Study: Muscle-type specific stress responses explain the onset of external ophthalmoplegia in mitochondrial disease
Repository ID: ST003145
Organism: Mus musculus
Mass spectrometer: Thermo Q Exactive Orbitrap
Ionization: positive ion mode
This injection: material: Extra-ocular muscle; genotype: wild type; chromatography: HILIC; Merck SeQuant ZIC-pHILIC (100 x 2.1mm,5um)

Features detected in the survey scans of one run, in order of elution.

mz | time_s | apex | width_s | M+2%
203.814 | 454 | 4.6e5 | 19 | -
59.059 | 454 | 3.0e5 | 13 | -
151.097 | 455 | 4.8e5 | 58 | -
162.112 | 455 | 2.7e5 | 22 | -
60.080 | 455 | 2.2e5 | 14 | -
204.107 | 456 | 2.2e6 | 15 | -
204.091 | 456 | 1.1e6 | 12 | -
128.070 | 456 | 6.7e5 | 12 | -
205.142 | 456 | 3.2e5 | 12 | -
116.071 | 456 | 2.6e5 | 6 | -
174.149 | 457 | 4.0e5 | 28 | -
184.064 | 457 | 3.8e5 | 19 | -
101.060 | 457 | 2.0e5 | 13 | -
118.052 | 458 | 6.4e5 | 12 | -
244.152 | 458 | 4.5e5 | 10 | -
204.434 | 458 | 4.4e5 | 10 | -
85.026 | 458 | 2.7e5 | 22 | -
204.185 | 458 | 2.4e5 | 7 | -
395.153 | 459 | 2.0e6 | 16 | -
204.203 | 459 | 6.3e5 | 20 | -
134.107 | 459 | 2.8e5 | 10 | -
321.202 | 460 | 7.7e5 | 13 | -
112.051 | 460 | 5.2e5 | 15 | -
380.131 | 460 | 4.7e5 | 12 | -
157.108 | 462 | 2.8e5 | 13 | -
91.668 | 462 | 1.6e5 | 8 | -
334.222 | 463 | 6.5e5 | 16 | -
118.119 | 463 | 6.4e5 | 12 | -
60.058 | 463 | 4.0e5 | 43 | -
193.143 | 463 | 3.3e5 | 113 | -
144.138 | 464 | 1.9e6 | 23 | -
480.176 | 464 | 3.4e5 | 24 | -
137.056 | 465 | 3.5e5 | 19 | -
137.030 | 465 | 2.6e5 | 20 | -
386.167 | 466 | 7.4e5 | 10 | -
119.035 | 466 | 7.2e5 | 14 | -
137.003 | 466 | 4.4e5 | 13 | -
137.062 | 466 | 3.2e5 | 16 | -
59.684 | 466 | 3.0e5 | 23 | -
373.155 | 466 | 2.7e5 | 34 | -
